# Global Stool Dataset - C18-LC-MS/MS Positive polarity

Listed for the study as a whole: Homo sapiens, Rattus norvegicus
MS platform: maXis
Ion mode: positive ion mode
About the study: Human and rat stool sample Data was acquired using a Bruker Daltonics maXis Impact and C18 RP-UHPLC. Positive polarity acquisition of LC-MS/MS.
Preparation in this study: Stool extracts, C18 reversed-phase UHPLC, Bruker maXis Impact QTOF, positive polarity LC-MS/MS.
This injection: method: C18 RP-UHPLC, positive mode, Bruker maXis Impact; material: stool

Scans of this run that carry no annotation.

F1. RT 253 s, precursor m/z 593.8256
120.080 24
127.087 26
129.102 35
147.112 16
155.081 59
167.081 24
180.101 19
183.148 29
185.092 24
211.143 29
224.101 67
229.151 16
234.144 22
242.113 49
282.180 26
295.176 21
313.185 27
321.178 15
323.172 24
418.228 100
419.230 18
489.264 30

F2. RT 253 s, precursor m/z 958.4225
130.049 25
136.074 34
147.076 51
173.094 20
183.150 17
217.084 34
229.068 22
234.107 100
260.107 18
284.134 24
303.172 20
321.140 47
359.169 26
372.122 17
410.197 19
422.187 23
466.293 18
523.234 44
525.229 36
647.309 18
658.295 21
857.365 17

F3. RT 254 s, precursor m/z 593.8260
120.080 97
129.102 50
136.075 45
141.099 33
155.080 79
159.091 51
180.100 49
199.107 34
201.123 38
215.136 40
224.103 56
229.155 58
234.144 34
242.110 77
243.086 59
245.130 33
282.179 48
313.184 37
323.171 47
335.138 53
418.227 100
489.266 42

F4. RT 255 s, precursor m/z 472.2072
116.069 7
120.080 30
124.075 10
129.102 10
136.075 8
138.090 11
180.100 11
199.180 8
200.139 9
215.139 7
227.091 100
228.095 27
229.152 16
243.087 17
244.092 8
251.087 7
281.089 6
299.102 58
300.105 9
317.111 76
318.115 12
335.126 7

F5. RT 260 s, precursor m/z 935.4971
120.078 2
127.040 2
133.085 2
136.074 2
138.055 2
168.071 1
200.179 1
205.093 1
229.066 2
229.149 1
230.112 1
243.084 1
243.124 3
244.129 2
249.122 2
302.145 2
303.169 3
338.211 1
342.123 1
482.237 1
652.269 1
935.498 100

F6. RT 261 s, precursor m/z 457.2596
133.085 6
136.076 4
137.057 10
145.027 7
164.069 7
177.053 9
180.100 15
199.178 16
201.105 7
221.079 100
227.173 7
229.152 15
303.168 5
314.088 6
332.095 21
369.133 5
381.130 11
399.142 6
401.154 8
402.140 5
420.154 15
438.162 9

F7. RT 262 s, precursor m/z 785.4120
110.072 1
116.070 1
129.100 1
133.087 1
143.116 1
155.070 1
166.084 1
180.099 1
261.132 1
558.274 1
785.412 100

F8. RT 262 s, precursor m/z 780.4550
99.042 12
111.044 13
125.060 11
131.071 25
133.085 100
134.087 11
155.069 44
173.078 20
175.095 17
177.111 60
199.096 15
217.102 19
219.117 10
221.137 16
243.087 16
287.146 20
305.156 15
331.176 11
349.186 13
763.432 52
764.431 19
780.452 30

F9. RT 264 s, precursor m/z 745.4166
133.084 2
147.074 1
173.126 1
177.111 1
180.100 2
187.104 1
197.126 1
215.137 1
229.120 1
229.155 2
243.086 2
245.108 1
279.136 1
280.118 1
303.170 3
342.201 1
357.179 1
529.292 1
741.384 1
742.388 4
743.385 1
745.417 100

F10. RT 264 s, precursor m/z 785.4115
133.085 3
134.087 2
166.055 2
180.102 3
181.099 3
200.136 3
215.103 2
215.138 2
228.131 2
233.156 2
244.085 2
260.087 2
303.166 6
314.132 2
371.144 2
424.184 2
435.236 2
441.197 2
470.235 2
492.193 2
740.333 2
785.412 100

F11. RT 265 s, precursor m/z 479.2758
111.042 21
120.080 52
129.102 16
130.064 22
133.086 41
136.075 55
137.058 18
151.095 17
155.068 27
159.091 25
161.063 16
173.130 17
177.109 25
180.101 100
187.105 17
188.072 22
199.098 22
235.106 19
243.121 21
287.148 20
303.169 19
476.232 18

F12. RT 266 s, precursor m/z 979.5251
159.088 2
180.100 1
205.102 1
213.085 1
213.121 1
214.107 1
229.070 2
229.120 1
243.128 1
244.094 2
244.130 2
245.122 1
248.082 1
291.168 1
293.114 1
295.188 1
303.168 4
339.161 2
452.243 2
683.302 1
977.489 2
979.528 100

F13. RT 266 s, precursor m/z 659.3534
120.080 14
129.100 12
147.075 14
157.060 23
159.074 11
171.111 11
175.071 22
183.148 10
199.106 9
226.153 30
228.097 42
229.153 100
230.156 16
246.106 19
268.128 8
315.127 12
325.221 8
333.139 10
376.222 9
472.290 8
493.290 8
610.355 8

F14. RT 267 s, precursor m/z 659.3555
120.080 27
129.101 22
143.081 16
147.077 22
157.060 22
159.088 12
171.112 18
175.070 28
217.131 12
226.154 46
227.157 15
228.098 61
229.154 100
230.156 13
246.108 30
268.129 14
276.100 13
325.222 12
333.142 19
376.220 18
472.294 12
610.355 16

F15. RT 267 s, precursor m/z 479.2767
110.068 24
111.044 12
120.081 22
124.074 12
129.102 10
131.068 13
133.085 19
136.075 27
141.100 9
159.092 15
180.101 100
181.101 13
199.099 11
201.120 15
207.113 15
215.140 13
243.125 10
245.122 10
270.123 10
287.147 10
303.172 18
317.065 15

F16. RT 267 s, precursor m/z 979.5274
116.071 2
126.055 3
133.085 2
145.048 2
156.075 2
177.111 3
199.095 2
204.084 4
213.122 2
215.138 2
217.117 2
243.124 2
247.080 2
287.142 2
303.086 3
303.167 6
331.178 2
357.179 2
371.189 2
683.291 2
753.394 2
979.530 100

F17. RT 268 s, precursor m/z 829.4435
120.080 1
126.053 1
129.104 2
133.086 1
177.114 1
180.102 2
201.121 1
207.116 1
215.145 1
217.135 1
227.171 2
228.134 1
235.102 1
277.183 1
279.134 1
303.084 2
303.174 3
304.172 2
332.186 1
344.171 1
635.292 1
829.443 100

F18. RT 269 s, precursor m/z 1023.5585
131.070 1
133.086 2
134.089 1
138.055 1
177.111 3
180.103 1
195.117 1
199.098 1
201.114 1
243.121 1
287.063 1
287.150 2
303.169 3
304.175 2
331.177 1
408.154 1
424.187 1
498.785 1
683.304 1
1002.571 1
1003.579 1
1023.559 100

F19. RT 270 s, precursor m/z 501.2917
109.064 20
110.072 26
111.045 39
120.080 31
133.086 100
136.074 22
137.059 19
155.071 48
156.077 18
177.112 26
180.101 57
187.107 22
195.121 23
199.097 33
229.154 34
239.150 21
243.124 24
289.153 20
349.177 20
498.254 22
498.753 26
499.246 22

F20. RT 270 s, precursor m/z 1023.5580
126.057 1
133.085 2
177.114 3
180.103 1
199.096 2
204.088 1
215.141 1
229.155 2
287.148 3
289.149 1
301.153 1
303.170 1
332.178 1
419.227 1
659.324 1
660.339 1
1002.582 1
1003.561 1
1004.585 1
1019.601 1
1020.606 1
1023.560 100

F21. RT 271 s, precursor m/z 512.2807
110.071 26
111.043 28
113.059 18
116.070 21
120.082 34
133.086 39
136.074 25
143.117 19
173.079 21
180.101 48
201.124 20
215.136 24
217.101 29
229.154 39
260.124 19
261.132 21
298.089 100
305.152 30
349.182 53
393.209 50
395.139 58
437.235 22

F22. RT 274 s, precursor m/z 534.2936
111.044 29
120.080 48
133.085 83
136.074 40
144.077 28
155.069 56
177.110 34
180.102 85
199.096 29
201.122 29
217.105 50
261.130 62
298.089 46
303.169 44
305.156 85
306.159 35
349.183 100
371.168 28
393.208 78
437.236 58
438.239 27
521.251 28

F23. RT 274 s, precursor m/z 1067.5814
133.085 3
175.094 1
177.113 1
178.117 1
180.100 2
199.096 1
221.137 1
229.157 2
231.139 1
243.123 1
287.154 1
303.171 1
331.174 1
340.182 1
375.201 1
397.196 1
411.182 1
918.466 1
1047.591 1
1063.622 1
1064.618 1
1067.581 100

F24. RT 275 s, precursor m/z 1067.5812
109.030 1
131.067 1
133.084 5
134.086 1
168.063 1
177.110 1
221.136 1
228.135 1
229.155 1
243.124 2
287.146 2
288.145 1
303.170 1
372.230 1
375.207 1
376.200 1
513.255 1
554.270 1
1048.022 1
1063.642 1
1064.625 1
1067.582 100

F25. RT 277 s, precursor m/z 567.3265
110.069 13
111.044 15
120.080 17
133.086 55
136.076 19
155.072 10
177.111 23
180.101 19
188.070 10
217.103 11
233.068 11
237.123 23
261.128 17
305.155 14
331.171 10
349.183 11
437.233 10
542.274 10
564.291 78
564.792 100
565.293 44
565.794 17

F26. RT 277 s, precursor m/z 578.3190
111.043 43
120.080 49
129.103 36
133.086 96
136.076 100
159.091 37
177.109 39
180.102 67
203.122 43
205.098 57
249.160 46
261.129 52
277.155 43
279.136 51
287.144 43
303.168 44
305.156 47
306.145 46
349.183 61
393.208 70
437.235 73
481.258 45

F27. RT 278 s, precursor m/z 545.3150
99.044 13
111.043 23
113.060 18
120.080 13
133.085 100
137.059 22
151.096 13
155.070 38
159.091 36
177.111 38
180.101 18
199.096 24
201.119 12
215.136 13
229.154 19
239.146 14
243.123 16
287.147 21
331.173 12
375.201 13
542.276 28
542.776 41

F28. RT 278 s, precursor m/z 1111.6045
111.041 1
133.085 2
134.089 1
155.073 1
177.112 1
199.097 1
204.082 1
229.151 1
231.120 1
243.121 1
270.140 1
287.147 1
303.170 2
331.169 1
332.176 1
375.200 1
376.202 1
419.230 1
482.263 1
832.456 1
1090.623 1
1111.606 100

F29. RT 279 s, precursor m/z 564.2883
111.043 4
133.085 13
137.059 4
155.069 5
177.110 5
179.069 4
180.101 7
217.103 5
233.067 6
251.078 3
261.126 3
277.094 8
287.145 3
305.154 7
321.119 4
349.181 9
393.207 9
437.234 8
481.261 4
542.275 8
542.776 4
564.289 100

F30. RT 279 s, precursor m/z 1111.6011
133.084 4
143.069 1
155.069 1
177.110 2
204.088 1
219.112 1
243.121 1
243.149 1
285.126 1
287.147 1
288.150 1
313.179 1
331.171 2
332.180 2
375.200 1
397.102 1
419.218 1
420.226 1
572.228 1
836.383 1
1107.645 1
1111.602 100

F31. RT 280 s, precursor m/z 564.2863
120.081 5
133.085 17
155.069 5
173.075 4
177.111 9
180.102 11
187.105 5
233.068 6
239.147 4
244.125 6
261.128 9
287.146 6
305.155 4
321.119 5
349.182 6
365.150 6
393.207 11
437.230 13
481.258 5
542.271 11
542.775 5
564.286 100

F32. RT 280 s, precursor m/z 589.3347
113.059 14
120.079 25
133.085 56
134.087 12
155.069 24
159.089 15
177.111 30
180.102 26
199.095 13
239.147 12
243.120 13
287.144 16
290.075 11
305.153 17
331.171 15
349.180 16
375.195 15
437.230 10
586.299 68
586.800 100
587.305 33
587.810 11

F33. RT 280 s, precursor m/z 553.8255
110.069 27
120.080 40
129.101 25
133.085 94
136.074 41
137.058 45
155.070 46
166.082 34
177.112 27
180.100 100
185.126 33
217.101 69
243.122 43
261.127 61
303.169 49
305.154 43
349.181 74
393.206 92
419.218 29
437.231 94
481.260 67
503.237 32

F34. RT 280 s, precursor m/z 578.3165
103.051 14
110.071 16
111.043 24
133.084 100
136.074 23
137.058 36
155.068 30
159.089 15
166.086 16
173.078 24
177.110 26
180.099 43
187.143 16
217.102 30
261.128 47
287.143 19
305.152 50
349.180 61
393.207 54
437.230 58
481.259 15
578.322 25

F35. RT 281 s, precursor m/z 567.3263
99.043 12
111.043 26
113.059 16
129.102 10
131.069 11
133.085 100
137.059 15
155.069 24
177.111 28
180.101 12
195.121 16
199.094 20
239.146 10
243.119 16
287.146 16
331.171 12
349.181 14
375.196 10
437.232 10
564.287 32
564.790 43
565.288 18

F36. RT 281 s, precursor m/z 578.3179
111.042 39
120.079 39
133.085 100
137.059 34
155.069 32
173.077 24
177.110 28
180.102 38
199.096 24
217.102 41
243.119 31
261.129 82
287.147 30
303.170 22
305.155 81
331.170 23
349.180 78
393.208 77
394.209 21
437.232 64
459.216 20
481.259 37

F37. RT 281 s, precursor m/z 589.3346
120.080 8
133.085 31
155.069 11
177.111 15
180.100 14
195.121 7
217.106 10
243.120 6
261.129 8
277.091 7
287.146 9
305.153 11
343.161 6
349.181 14
393.206 14
437.235 9
481.260 7
564.284 10
586.300 69
586.801 100
587.304 38
587.809 17

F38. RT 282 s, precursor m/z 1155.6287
111.044 1
133.086 3
137.059 1
177.113 3
178.115 1
195.119 1
199.097 1
204.087 1
225.112 1
240.149 1
243.123 1
270.143 1
287.145 2
303.169 1
329.166 1
331.172 2
375.202 1
377.199 1
419.222 1
1151.673 1
1152.669 1
1155.629 100

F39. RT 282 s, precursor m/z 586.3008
111.043 4
133.085 15
137.058 5
155.070 5
177.110 6
180.101 5
199.094 3
215.137 4
217.103 5
229.153 4
233.067 4
261.128 5
277.092 4
305.156 5
321.121 4
331.172 5
349.180 4
393.206 9
437.232 7
481.259 6
564.287 8
586.302 100

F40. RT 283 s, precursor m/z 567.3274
95.048 15
99.042 16
111.044 46
113.059 12
133.085 100
134.090 12
137.059 32
155.069 35
157.085 10
175.096 12
177.111 46
180.102 25
181.084 14
195.121 23
199.095 23
239.147 17
243.120 18
287.147 19
419.227 10
564.285 25
564.789 21
565.288 12

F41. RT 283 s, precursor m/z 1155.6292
133.086 4
134.089 1
157.082 1
177.111 3
179.116 1
180.104 1
221.131 2
243.122 1
287.147 2
288.150 1
303.165 2
331.176 2
332.178 1
375.196 1
376.201 2
377.208 1
463.211 1
508.277 1
976.464 1
1151.675 2
1152.666 1
1155.631 100

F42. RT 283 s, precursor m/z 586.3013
133.085 15
155.069 6
173.078 4
177.111 7
180.099 12
189.040 4
201.121 4
215.137 6
217.104 7
243.123 6
261.128 9
277.094 4
303.169 4
305.154 7
349.181 7
393.208 10
437.232 11
481.259 6
525.284 4
564.288 10
564.790 6
586.301 100

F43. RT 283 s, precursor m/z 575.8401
111.043 27
113.058 22
133.086 88
155.068 48
173.077 22
177.111 66
180.100 41
199.096 25
201.123 29
215.138 19
217.103 35
243.120 29
261.128 46
287.146 31
305.156 59
349.181 82
393.207 100
437.234 80
481.262 42
503.237 19
525.284 30
547.274 21

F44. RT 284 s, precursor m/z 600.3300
129.101 27
133.085 91
143.118 44
159.090 37
166.086 28
171.112 41
177.111 29
180.101 88
185.165 29
187.105 36
215.136 28
217.102 35
261.129 54
287.142 27
305.156 100
349.179 64
393.210 57
437.230 82
481.260 32
482.259 26
525.286 40
600.328 44

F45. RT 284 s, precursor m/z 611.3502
111.042 18
133.085 86
137.059 11
155.070 22
177.110 37
180.102 17
199.094 16
239.148 12
243.123 15
261.129 18
287.148 18
305.154 12
331.172 13
343.163 14
344.167 16
375.201 12
393.207 18
586.799 12
608.314 89
608.816 100
609.316 47
609.819 16

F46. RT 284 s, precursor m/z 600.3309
111.042 20
133.085 100
137.059 19
143.115 23
155.069 23
159.092 30
173.077 27
177.110 53
180.101 24
185.165 27
199.094 27
217.104 46
229.106 25
239.146 20
243.122 24
261.128 65
287.144 19
305.155 52
349.180 80
393.208 55
437.232 46
481.260 42

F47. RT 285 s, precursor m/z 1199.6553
133.086 3
137.058 1
155.069 1
156.074 1
175.097 1
177.111 2
229.108 4
239.153 1
269.139 1
283.176 1
287.147 2
300.135 1
303.165 1
331.169 2
332.173 1
375.198 2
511.226 1
693.293 1
1179.675 1
1195.706 2
1196.702 1
1199.656 100

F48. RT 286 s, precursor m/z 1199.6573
133.083 6
137.061 1
155.067 1
177.111 3
178.116 1
186.073 1
199.095 2
201.111 1
229.108 6
230.106 1
243.121 2
287.147 2
288.151 1
303.174 1
331.175 1
332.176 1
375.198 1
419.226 1
463.246 1
1178.692 1
1195.712 1
1199.659 100

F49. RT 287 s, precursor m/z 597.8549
111.042 28
120.079 18
131.069 19
133.085 100
137.058 26
155.069 29
173.077 18
177.110 56
199.096 18
217.106 36
229.107 30
239.149 18
243.122 27
261.128 39
287.146 24
303.163 21
305.155 68
349.181 74
393.208 60
437.232 50
481.260 41
525.286 41

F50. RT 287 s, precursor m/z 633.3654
131.070 15
133.085 100
137.061 11
155.069 17
166.086 12
177.110 47
180.100 11
195.120 11
229.107 13
283.174 11
287.147 10
301.151 12
331.174 14
349.184 13
375.200 13
393.206 17
437.233 15
608.810 12
630.327 98
630.829 99
631.331 35
631.834 13

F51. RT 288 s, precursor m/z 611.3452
95.048 14
111.043 21
131.069 12
133.085 100
134.088 14
137.060 20
155.069 29
175.097 13
177.111 57
199.096 20
221.136 17
229.106 16
239.147 14
243.122 18
287.146 14
344.167 12
349.182 16
437.233 13
481.257 22
608.315 63
608.816 81
609.317 44

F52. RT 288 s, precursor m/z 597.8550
111.043 50
120.080 27
129.100 23
133.085 100
155.069 28
166.087 34
173.077 23
177.111 84
180.101 59
195.125 25
217.104 33
229.107 67
261.129 42
301.151 23
302.149 23
305.154 55
349.181 68
393.208 64
419.230 23
437.234 85
481.262 38
525.284 42

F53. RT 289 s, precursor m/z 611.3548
95.050 8
111.043 22
113.060 13
131.069 8
133.085 100
137.059 23
155.070 24
175.094 11
177.111 39
195.121 12
199.096 15
229.109 7
239.148 9
243.122 12
283.174 9
287.148 14
331.172 12
343.164 13
344.167 13
608.315 32
608.818 33
609.318 18

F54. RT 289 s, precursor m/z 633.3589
111.044 8
133.085 46
137.058 7
155.069 8
177.111 17
217.104 8
243.121 7
261.131 16
277.096 8
287.147 8
305.156 8
349.182 10
393.207 14
437.235 14
481.262 10
525.285 9
608.318 8
609.312 7
630.329 88
630.830 100
631.330 61
631.833 14

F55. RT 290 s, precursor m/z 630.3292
133.085 18
137.058 4
155.069 3
166.087 3
177.112 8
199.096 3
217.103 6
229.112 3
243.122 4
261.130 6
277.096 3
287.147 3
305.156 8
349.182 9
393.209 9
437.235 11
481.258 6
525.288 4
608.315 5
608.818 3
609.308 3
630.330 100

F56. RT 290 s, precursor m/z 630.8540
111.043 17
133.085 100
137.060 16
155.070 26
177.111 47
199.094 17
217.104 32
233.068 16
243.122 19
261.131 41
277.094 19
287.146 22
305.157 31
321.125 19
349.183 41
393.209 49
437.237 53
438.237 20
481.261 44
525.289 35
608.315 33
609.315 16

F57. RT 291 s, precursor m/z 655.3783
111.044 17
133.085 100
137.059 12
155.069 21
177.111 47
180.100 24
195.121 14
199.095 12
229.152 12
243.121 16
261.130 11
283.173 15
287.149 13
305.157 13
331.175 18
375.201 12
393.206 13
437.236 17
652.341 67
652.843 77
653.346 57
653.845 13

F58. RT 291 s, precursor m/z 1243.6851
113.057 2
116.071 2
133.085 7
134.086 2
175.099 3
177.109 4
201.119 2
204.089 2
215.136 2
221.138 2
243.121 3
287.142 2
289.154 2
303.163 2
331.174 2
353.235 2
375.199 3
419.231 2
420.230 2
463.252 2
1239.740 3
1243.687 100

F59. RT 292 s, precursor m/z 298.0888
106.071 8
120.080 7
121.080 6
125.086 9
131.081 7
133.098 6
146.095 8
154.066 8
156.080 100
157.085 36
160.111 6
162.087 7
172.085 8
174.073 6
180.099 13
197.062 6
237.996 6
257.130 6
264.106 7
280.133 8
291.127 6
298.085 14

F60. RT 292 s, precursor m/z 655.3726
133.085 55
137.057 10
155.069 13
173.077 7
177.111 26
199.096 10
217.105 8
261.130 11
287.148 8
305.155 18
331.177 9
349.182 10
393.208 12
437.233 10
438.238 8
481.261 17
525.284 8
630.325 9
652.341 100
652.842 85
653.344 57
653.849 16
